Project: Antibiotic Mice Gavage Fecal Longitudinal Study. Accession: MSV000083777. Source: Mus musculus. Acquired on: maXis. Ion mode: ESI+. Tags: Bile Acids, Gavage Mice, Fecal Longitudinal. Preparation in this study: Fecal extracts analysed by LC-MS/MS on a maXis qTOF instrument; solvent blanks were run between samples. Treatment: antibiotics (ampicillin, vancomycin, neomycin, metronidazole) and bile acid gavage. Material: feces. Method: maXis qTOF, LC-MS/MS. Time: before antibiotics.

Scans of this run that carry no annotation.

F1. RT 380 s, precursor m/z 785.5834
mz_values = { 192.067, 339.253, 355.260, 357.278, 358.279, 375.283, 391.242, 392.252, 393.258, 394.259 };
intensity_values = { 102, 95, 175, 999, 216, 104, 75, 103, 889, 185 };

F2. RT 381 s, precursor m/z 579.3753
mz_values = { 146.059, 174.053, 188.071, 192.064, 205.095, 213.161, 245.154, 339.268, 355.261, 356.262 };
intensity_values = { 999, 441, 102, 631, 72, 46, 52, 41, 496, 46 };

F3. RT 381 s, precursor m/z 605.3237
mz_values = { 214.046, 215.050, 413.262, 414.269, 605.329 };
intensity_values = { 999, 110, 322, 73, 109 };

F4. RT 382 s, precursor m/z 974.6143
mz_values = { 174.053, 184.071, 192.063, 193.068, 355.259, 356.257, 564.331, 582.338, 604.319, 605.329 };
intensity_values = { 53, 35, 999, 134, 169, 43, 57, 48, 298, 73 };

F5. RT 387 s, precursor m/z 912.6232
mz_values = { 104.106, 184.072, 483.243, 520.336, 521.340, 522.341, 542.319, 543.323, 544.326 };
intensity_values = { 148, 102, 40, 999, 314, 62, 190, 63, 34 };

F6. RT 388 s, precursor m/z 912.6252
mz_values = { 104.107, 184.070, 483.246, 502.326, 520.337, 521.342, 542.317, 543.323 };
intensity_values = { 168, 110, 58, 48, 999, 372, 176, 76 };

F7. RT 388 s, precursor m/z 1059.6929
mz_values = { 104.107, 184.072, 520.335, 521.340, 522.347, 542.310 };
intensity_values = { 59, 57, 999, 380, 35, 165 };

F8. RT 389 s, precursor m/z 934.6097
mz_values = { 104.106, 483.241, 504.339, 520.336, 521.338, 522.357, 541.362, 542.317, 543.325, 544.327 };
intensity_values = { 184, 120, 108, 242, 110, 114, 105, 999, 230, 115 };

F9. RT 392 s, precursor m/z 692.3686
mz_values = { 186.143, 215.139, 217.184, 298.127, 351.256, 357.275, 381.245, 444.178, 622.020, 692.370 };
intensity_values = { 93, 54, 63, 58, 59, 118, 84, 63, 52, 999 };

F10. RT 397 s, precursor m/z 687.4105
mz_values = { 151.110, 151.148, 196.131, 197.130, 214.142, 215.146, 457.247, 557.301, 670.395, 685.395 };
intensity_values = { 73, 89, 999, 66, 672, 80, 108, 168, 73, 90 };

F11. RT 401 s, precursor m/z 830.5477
mz_values = { 104.107, 459.244, 460.247, 518.320, 519.321, 520.328 };
intensity_values = { 278, 250, 97, 999, 317, 58 };

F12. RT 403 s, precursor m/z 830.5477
mz_values = { 104.108, 141.087, 184.069, 215.129, 459.241, 460.257, 496.333, 503.323, 518.319, 519.318 };
intensity_values = { 252, 73, 81, 94, 323, 121, 105, 81, 999, 262 };

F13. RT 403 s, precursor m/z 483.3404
mz_values = { 107.084, 109.102, 148.116, 149.093, 155.009, 175.141, 184.078, 313.275, 339.287, 483.341 };
intensity_values = { 69, 83, 106, 148, 81, 108, 89, 205, 110, 999 };

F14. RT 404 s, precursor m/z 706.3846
mz_values = { 215.141, 248.091, 287.192, 393.261, 405.294, 407.182, 410.172, 703.437, 704.392, 706.385 };
intensity_values = { 79, 87, 76, 246, 73, 77, 73, 132, 86, 999 };

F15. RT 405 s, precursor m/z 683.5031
mz_values = { 196.135, 214.142, 243.213, 265.239, 279.225, 393.255, 539.298, 567.317, 680.274, 683.502 };
intensity_values = { 36, 58, 30, 23, 28, 38, 25, 23, 19, 999 };

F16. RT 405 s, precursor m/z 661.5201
mz_values = { 95.085, 161.135, 223.175, 243.206, 261.219, 279.229, 280.231, 297.240, 298.242, 329.265 };
intensity_values = { 90, 72, 51, 97, 263, 999, 112, 139, 53, 48 };

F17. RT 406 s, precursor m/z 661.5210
mz_values = { 109.099, 123.117, 147.114, 179.143, 243.211, 261.220, 279.230, 280.233, 297.241, 298.242 };
intensity_values = { 58, 125, 65, 81, 62, 236, 999, 149, 209, 55 };

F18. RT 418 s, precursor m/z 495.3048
mz_values = { 81.072, 95.080, 98.984, 104.107, 149.091, 155.009, 184.072, 185.080, 229.043, 495.299 };
intensity_values = { 60, 108, 497, 80, 59, 999, 764, 60, 77, 65 };

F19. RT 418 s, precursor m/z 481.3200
mz_values = { 86.095, 104.103, 149.095, 165.088, 181.021, 184.072, 187.034, 317.241, 356.151, 481.323 };
intensity_values = { 169, 128, 110, 126, 85, 186, 303, 373, 91, 999 };

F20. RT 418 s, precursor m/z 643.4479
mz_values = { 317.209, 335.241, 343.224, 344.255, 345.185, 345.256, 349.232, 350.236, 351.196, 351.242 };
intensity_values = { 159, 31, 78, 123, 41, 48, 999, 185, 34, 115 };

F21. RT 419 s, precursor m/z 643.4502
mz_values = { 155.103, 317.205, 343.216, 344.222, 344.254, 346.210, 349.233, 350.238, 351.250, 352.248 };
intensity_values = { 39, 181, 81, 48, 103, 51, 999, 173, 225, 33 };

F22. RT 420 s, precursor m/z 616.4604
mz_values = { 317.206, 318.210, 319.214, 321.238, 322.240 };
intensity_values = { 999, 208, 46, 162, 38 };

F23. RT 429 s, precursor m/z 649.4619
mz_values = { 202.245, 259.212, 279.209, 317.211, 351.255, 353.269, 354.267, 355.225, 647.460, 649.460 };
intensity_values = { 69, 44, 48, 52, 74, 57, 52, 47, 104, 999 };

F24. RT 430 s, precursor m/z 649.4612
mz_values = { 99.047, 147.113, 274.135, 335.214, 337.231, 338.234, 353.265, 371.254, 647.453, 649.465 };
intensity_values = { 53, 52, 55, 86, 60, 52, 103, 57, 149, 999 };

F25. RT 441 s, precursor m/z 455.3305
mz_values = { 85.043, 95.065, 95.087, 105.073, 115.035, 167.061, 179.148, 363.288, 364.295, 455.330 };
intensity_values = { 41, 45, 57, 53, 143, 49, 45, 79, 49, 999 };

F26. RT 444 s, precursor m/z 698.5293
mz_values = { 346.269, 347.215, 347.271, 348.220, 355.241, 375.248, 376.254, 379.155 };
intensity_values = { 999, 135, 180, 33, 31, 240, 50, 35 };

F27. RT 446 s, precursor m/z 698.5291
mz_values = { 345.241, 346.270, 347.217, 347.270, 348.220, 365.181, 375.248, 695.459 };
intensity_values = { 42, 999, 89, 300, 36, 34, 300, 37 };

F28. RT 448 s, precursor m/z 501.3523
mz_values = { 98.986, 103.060, 106.073, 107.056, 136.098, 177.049, 337.275, 414.290, 499.378, 501.351 };
intensity_values = { 76, 68, 66, 68, 87, 129, 66, 67, 153, 999 };

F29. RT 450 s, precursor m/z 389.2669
mz_values = { 109.092, 111.047, 137.094, 149.094, 151.070, 165.090, 177.091, 189.133, 205.115, 231.131 };
intensity_values = { 143, 57, 176, 164, 77, 999, 111, 110, 122, 58 };

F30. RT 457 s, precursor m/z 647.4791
mz_values = { 167.025, 321.240, 322.241, 323.246, 346.270, 347.210, 347.280, 348.212, 349.235, 351.246 };
intensity_values = { 78, 999, 289, 136, 140, 79, 88, 144, 281, 151 };
